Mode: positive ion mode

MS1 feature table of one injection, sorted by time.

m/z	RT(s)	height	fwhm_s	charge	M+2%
588.538	243	3.2e4	2	-	-
562.745	243	3.1e4	2	-	-
587.937	243	2.9e4	2	-	-
607.961	243	2.6e4	1	-	-
732.676	243	2.6e4	2	-	-
491.636	243	2.1e4	2	-	-
730.672	243	1.8e4	1	-	-
591.174	243	8.9e4	2	-	-
585.964	243	8.6e4	2	-	-
580.557	243	7.6e4	2	-	-
584.162	243	7.2e4	2	-	-
714.434	243	6.5e4	6	-	-
580.755	243	6.1e4	3	-	-
979.591	243	6.0e4	2	3	-
607.367	243	4.4e4	3	-	-
607.765	243	4.3e4	1	-	-
592.162	243	3.6e4	2	-	-
583.359	243	3.3e4	2	-	-
597.342	243	3.2e4	2	-	-
599.144	243	3.0e4	1	-	-
730.193	243	2.7e4	2	-	-
584.736	243	2.2e4	2	-	-
597.542	243	2.0e4	1	-	-
592.336	243	1.9e4	2	-	-
592.963	243	8.6e4	2	-	-
589.360	243	7.9e4	2	-	-
733.703	243	6.4e4	2	2	-
994.598	243	6.0e4	2	-	-
597.160	243	5.5e4	1	-	-
616.370	243	5.4e4	2	-	-
600.969	243	4.6e4	2	-	-
616.169	243	4.2e4	1	-	-
584.360	243	3.9e4	1	-	-
588.136	243	3.4e4	2	1	-
580.356	243	3.3e4	2	-	-
741.201	243	3.0e4	2	-	-
496.973	243	3.0e4	3	-	-
495.968	243	3.0e4	1	-	-
725.691	243	2.8e4	1	-	-
593.742	243	2.1e4	1	-	-
751.705	243	9.3e4	2	-	-
613.377	243	7.8e4	2	-	-
589.560	243	6.6e4	2	-	-
625.178	243	6.6e4	2	-	-
744.709	243	6.0e4	3	2	-
503.309	243	5.5e4	10	-	-
604.572	243	5.5e4	2	-	-
994.927	243	5.3e4	2	-	-
506.144	243	4.6e4	3	-	-
593.166	243	4.5e4	1	-	-
596.942	243	3.4e4	2	-	-
507.144	243	3.3e4	2	-	-
746.453	243	3.2e4	2	-	-
514.312	243	3.0e4	2	-	-
746.203	243	3.0e4	1	-	-
995.266	243	3.0e4	2	-	-
503.477	243	3.0e4	2	-	-
498.640	243	2.9e4	2	3	-
498.807	243	2.9e4	2	-	-
491.299	243	2.6e4	2	-	-
752.207	243	2.5e4	2	-	-
509.996	243	2.4e4	1	-	-
500.636	243	2.2e4	1	-	-
987.602	243	2.0e4	2	-	-
755.966	244	9.1e4	2	-	-
601.771	244	8.8e4	2	-	-
598.165	244	8.1e4	2	-	-
762.712	244	7.8e4	2	-	-
622.184	244	7.0e4	2	-	-
598.366	244	6.0e4	2	-	-
755.713	244	5.8e4	2	2	-
513.650	244	5.5e4	3	-	-
634.179	244	5.2e4	1	-	-
762.960	244	5.2e4	2	-	-
633.979	244	5.1e4	2	-	-
601.970	244	5.0e4	2	-	-
609.773	244	4.3e4	2	-	-
608.980	244	4.0e4	1	-	-
505.976	244	3.8e4	3	3	-
756.468	244	3.6e4	2	-	-
617.757	244	3.6e4	2	-	-
520.165	244	3.5e4	1	-	-
515.311	244	3.2e4	1	-	-
520.334	244	3.1e4	1	-	-
670.909	244	2.4e4	3	-	-
610.576	244	8.2e4	2	-	-
772.973	244	7.9e4	2	2	-
761.970	244	7.1e4	2	-	-
518.152	244	6.7e4	2	1	-
607.173	244	6.0e4	2	-	-
510.647	244	4.5e4	2	3	-
618.581	244	4.4e4	2	-	-
510.812	244	4.3e4	2	-	-
515.143	244	3.3e4	1	-	-
517.501	244	3.3e4	1	-	-
623.160	244	3.3e4	1	-	-
517.160	244	2.3e4	1	-	-
514.142	244	2.1e4	1	-	-
528.328	244	8.9e4	2	3	-
606.970	244	7.4e4	2	-	-
777.980	244	6.8e4	3	-	-
520.822	244	6.7e4	3	3	-
783.980	244	6.6e4	2	2	-
773.718	244	6.6e4	2	-	-
614.177	244	6.4e4	3	-	-
615.774	244	6.4e4	2	-	-
623.359	244	6.3e4	3	1	-
527.507	244	6.2e4	2	-	-
766.722	244	5.8e4	2	2	-
630.986	244	5.8e4	2	-	-
524.666	244	5.5e4	2	-	-
517.986	244	5.3e4	2	3	-
511.650	244	5.1e4	7	3	-
524.832	244	5.0e4	2	-	-
527.674	244	4.9e4	2	-	-
513.482	244	4.8e4	2	3	-
758.461	244	4.8e4	6	-	-
518.986	244	4.7e4	2	-	-
521.823	244	4.5e4	1	-	-
642.785	244	4.3e4	2	-	-
632.363	244	4.0e4	2	-	-
633.783	244	3.9e4	3	-	-
517.327	244	3.3e4	2	3	-
768.450	244	3.2e4	2	-	-
522.483	244	3.2e4	1	-	-
513.316	244	3.0e4	2	-	-
535.011	245	8.0e4	2	-	-
624.781	245	7.7e4	2	-	-
525.491	245	7.0e4	2	-	-
525.325	245	6.5e4	2	3	-
534.842	245	6.3e4	1	3	-
615.977	245	6.0e4	2	-	-
520.651	245	5.7e4	3	3	-
624.583	245	5.6e4	2	-	-
528.990	245	5.4e4	2	3	-
516.316	245	5.3e4	8	-	-
624.979	245	5.0e4	2	-	-
619.583	245	4.6e4	1	-	-
534.672	245	4.3e4	2	2	-
777.728	245	4.0e4	2	2	-
529.988	245	4.0e4	2	-	-
526.657	245	3.9e4	5	-	-
632.162	245	3.8e4	2	-	-
529.818	245	3.5e4	1	3	-
516.150	245	3.2e4	2	-	-
788.985	245	8.6e4	4	2	-
628.186	245	8.1e4	2	-	-
532.826	245	8.0e4	2	3	-
532.659	245	7.9e4	2	3	-
532.006	245	7.4e4	2	-	-
529.160	245	7.4e4	2	-	-
532.172	245	6.7e4	2	-	-
794.986	245	6.6e4	2	-	-
789.237	245	6.0e4	2	-	-
795.732	245	5.9e4	2	-	-
639.793	245	5.6e4	1	-	-
648.599	245	5.6e4	1	-	-
536.327	245	5.1e4	2	-	-
627.384	245	4.8e4	2	-	-
527.989	245	4.7e4	1	-	-
640.969	245	4.5e4	2	-	-
523.657	245	3.6e4	2	-	-
641.368	245	3.4e4	1	-	-
788.738	245	3.3e4	1	-	-
651.392	245	2.9e4	1	-	-
736.947	245	2.9e4	3	-	-
523.491	245	2.7e4	1	-	-
542.180	245	8.8e4	2	3	-
543.834	245	8.2e4	2	3	-
540.000	245	7.6e4	2	3	-
539.512	245	7.0e4	2	-	-
539.343	245	6.8e4	2	3	-
657.403	245	6.7e4	3	-	-
542.015	245	5.7e4	2	3	-
805.992	245	5.7e4	1	-	-
799.993	245	5.5e4	2	-	-
537.154	245	5.2e4	2	-	-
633.587	245	4.5e4	2	-	-
644.994	245	4.4e4	2	-	-
533.827	245	4.3e4	2	-	-
645.370	245	3.7e4	2	-	-
660.588	245	3.4e4	1	-	-
540.658	245	3.3e4	1	-	-
780.471	245	2.9e4	2	-	-
656.413	246	9.3e4	2	-	-
546.678	246	9.3e4	3	-	-
816.249	246	9.0e4	2	2	-
636.791	246	9.0e4	2	-	-
549.685	246	8.9e4	2	-	-
543.667	246	7.6e4	2	3	-
551.004	246	7.5e4	3	3	-
547.020	246	6.1e4	3	-	-
816.997	246	5.7e4	2	-	-
806.738	246	5.3e4	2	-	-
800.246	246	4.7e4	2	-	-
543.336	246	4.7e4	2	-	-
806.976	246	3.5e4	2	-	-
560.842	246	3.5e4	5	-	-
547.838	246	3.0e4	1	-	-
543.497	246	3.0e4	1	-	-
649.770	246	2.9e4	1	-	-
665.219	246	9.2e4	3	-	-
556.685	246	9.2e4	3	3	-
662.006	246	9.1e4	2	-	-
645.594	246	9.0e4	2	-	-
554.181	246	8.9e4	2	-	-
538.329	246	8.4e4	7	-	-
810.998	246	7.8e4	4	2	-
541.000	246	7.6e4	3	3	-
544.662	246	7.4e4	2	-	-
558.014	246	7.0e4	2	3	-
535.330	246	6.6e4	3	-	-
548.164	246	6.4e4	2	2	-
542.663	246	6.2e4	3	-	-
549.344	246	5.4e4	3	2	-
546.517	246	5.3e4	2	3	-
666.211	246	5.2e4	1	-	-
551.521	246	5.1e4	2	-	-
811.251	246	4.9e4	2	-	-
551.665	246	4.9e4	2	3	-
662.605	246	4.8e4	1	-	-
547.161	246	4.5e4	2	-	-
822.003	246	3.9e4	2	-	-
544.831	246	3.5e4	2	-	-
654.199	246	3.4e4	2	-	-
674.022	246	9.3e4	2	-	-
554.842	246	9.2e4	2	3	-
554.673	246	9.1e4	3	3	-
564.028	246	8.6e4	3	3	-
670.808	246	8.5e4	2	-	-
827.254	246	8.5e4	2	2	-
662.405	246	8.2e4	2	-	-
654.602	246	7.0e4	2	-	-
559.171	246	6.9e4	2	3	-
548.336	246	6.8e4	2	-	-
675.016	246	6.2e4	2	-	-
556.011	246	5.4e4	4	-	-
545.667	246	5.1e4	2	-	-
553.848	246	4.8e4	2	-	-
667.588	246	4.5e4	2	-	-
582.855	246	4.4e4	6	-	-
667.789	246	4.4e4	2	-	-
559.670	246	4.0e4	1	-	-
828.748	246	3.9e4	1	-	-
658.580	246	3.8e4	1	-	-
668.990	246	3.7e4	2	-	-
658.382	246	3.5e4	2	-	-
550.003	247	8.0e4	3	-	-
838.261	247	7.9e4	2	2	-
671.210	247	7.7e4	2	-	-
565.351	247	7.0e4	2	-	-
561.186	247	6.2e4	2	-	-
667.387	247	5.6e4	3	-	-
569.188	247	5.5e4	2	-	-
553.173	247	4.3e4	1	-	-
676.393	247	4.2e4	2	-	-
496.979	247	2.8e4	5	-	-
678.620	247	9.0e4	2	-	-
684.015	247	8.9e4	2	-	-
560.343	247	8.9e4	6	3	-
679.225	247	8.7e4	2	-	-
680.016	247	8.2e4	2	1	-
566.675	247	8.1e4	3	-	-
848.025	247	8.0e4	2	2	-
682.827	247	7.8e4	2	-	-
569.350	247	7.7e4	3	3	-
679.613	247	7.3e4	2	-	-
563.013	247	7.2e4	2	-	-
849.266	247	7.0e4	2	2	-
568.531	247	6.7e4	2	-	-
663.408	247	5.7e4	2	-	-
833.010	247	5.3e4	4	2	-
569.851	247	5.2e4	2	3	-
566.512	247	4.9e4	2	3	-
692.626	247	3.7e4	2	-	-
850.757	247	3.5e4	1	-	-
680.395	247	3.3e4	2	-	-
688.029	247	9.2e4	2	-	-
587.363	247	8.9e4	2	3	-
691.635	247	8.4e4	3	-	-
688.620	247	8.3e4	2	-	-
688.820	247	8.0e4	2	-	-
701.431	247	7.9e4	2	1	-
583.199	247	7.6e4	2	3	-
580.354	247	7.4e4	2	3	-
688.419	247	7.2e4	2	-	-
571.357	247	7.2e4	3	2	-
574.177	247	7.1e4	2	-	-
575.185	247	7.0e4	2	-	-
859.029	247	6.9e4	2	1	62
860.275	247	6.9e4	2	2	-
697.625	247	6.5e4	2	-	-
567.681	247	6.2e4	2	2	-
575.863	247	5.8e4	2	-	-
573.680	247	5.7e4	2	3	-
855.024	247	5.2e4	3	2	-
567.515	247	5.0e4	2	-	-
590.189	247	4.2e4	2	-	-
575.677	247	3.7e4	2	-	-
329.542	247	3.0e4	4	-	-
583.365	248	8.9e4	3	3	-
697.424	248	8.5e4	2	-	-
871.528	248	8.3e4	2	-	-
570.351	248	7.9e4	3	3	-
700.438	248	7.8e4	2	-	-
701.626	248	7.6e4	2	-	-
577.857	248	7.1e4	2	3	-
696.836	248	6.9e4	2	-	-
870.038	248	6.7e4	2	-	-
871.280	248	5.9e4	2	2	-
697.224	248	5.7e4	2	-	-
872.029	248	4.0e4	2	-	-
459.281	248	3.6e4	8	-	-
877.037	248	3.6e4	2	-	-
688.226	248	3.5e4	1	-	-
697.826	248	3.4e4	2	-	-
300.191	248	3.3e4	6	-	-
314.865	248	3.2e4	7	-	-
588.689	248	8.7e4	2	-	-
593.373	248	7.6e4	3	2	-
709.246	248	7.2e4	2	-	-
581.185	248	6.4e4	2	3	-
696.231	248	6.4e4	2	-	-
706.431	248	6.3e4	2	-	-
589.694	248	6.3e4	2	-	-
882.536	248	6.1e4	2	-	-
705.035	248	6.0e4	2	-	-
713.841	248	5.5e4	2	-	-
706.030	248	5.5e4	2	-	-
882.288	248	5.3e4	2	2	-
588.521	248	4.9e4	1	3	-
587.540	248	4.9e4	2	-	-
881.046	248	4.8e4	2	-	-
585.687	248	4.8e4	3	-	-
344.218	248	3.2e4	6	-	-
714.243	248	9.3e4	3	-	-
718.841	248	8.9e4	3	-	-
718.051	248	7.2e4	2	-	-
592.363	248	6.9e4	2	3	-
705.640	248	6.9e4	2	-	-
309.190	248	6.8e4	9	-	-
893.543	248	6.7e4	2	-	-
579.357	248	6.2e4	3	-	-
590.541	248	5.6e4	2	-	-
595.693	248	5.5e4	2	3	-
715.035	248	5.4e4	2	-	-
597.197	248	5.1e4	2	2	-
604.868	248	5.1e4	4	-	-
715.232	248	5.1e4	2	-	-
597.874	248	4.9e4	2	-	-
711.415	248	4.8e4	2	-	-
626.880	248	4.4e4	3	-	-
719.042	248	4.2e4	1	-	-
472.288	248	4.1e4	9	-	-
593.188	248	3.8e4	2	-	-
450.276	248	3.7e4	8	-	-
155.099	248	3.5e4	7	-	-
294.516	248	2.8e4	2	-	-
673.079	248	2.7e4	2	-	-
892.553	248	9.3e4	3	-	-
582.355	248	9.2e4	6	-	-
723.051	248	9.0e4	2	-	-
727.646	248	7.8e4	2	-	-
596.193	248	7.4e4	2	-	-
199.125	248	7.0e4	8	-	-
599.870	248	6.9e4	2	-	-
603.196	248	6.9e4	2	3	-
602.370	248	6.5e4	2	-	-
726.857	248	6.2e4	2	-	-
904.795	248	6.0e4	1	-	-
899.545	248	5.8e4	7	-	-
609.556	248	5.7e4	2	-	-
723.838	248	5.6e4	2	-	-
604.700	248	5.5e4	2	-	-
722.648	248	5.5e4	2	-	-
903.059	248	5.2e4	2	2	-
494.302	248	5.1e4	10	-	-
585.361	248	4.9e4	6	-	-
893.295	248	4.8e4	1	2	-
724.039	248	4.5e4	1	-	-
606.700	248	4.4e4	1	3	-
727.845	248	3.4e4	2	-	-
610.868	248	3.4e4	2	-	-
648.895	248	3.2e4	4	-	-
987.594	248	2.8e4	4	-	-
608.711	249	9.3e4	3	-	-
610.701	249	7.7e4	2	-	-
731.857	249	7.5e4	2	-	-
605.213	249	7.0e4	2	3	-
745.458	249	6.3e4	3	-	-
612.560	249	5.3e4	2	-	-
723.250	249	5.1e4	2	-	-
915.554	249	5.0e4	2	-	-
597.033	249	4.4e4	1	-	-
604.200	249	4.4e4	1	-	-
915.305	249	4.3e4	1	2	-
741.445	249	4.1e4	2	-	-
329.545	249	3.0e4	3	-	-
397.242	249	2.9e4	6	-	-
428.262	249	2.8e4	4	-	-
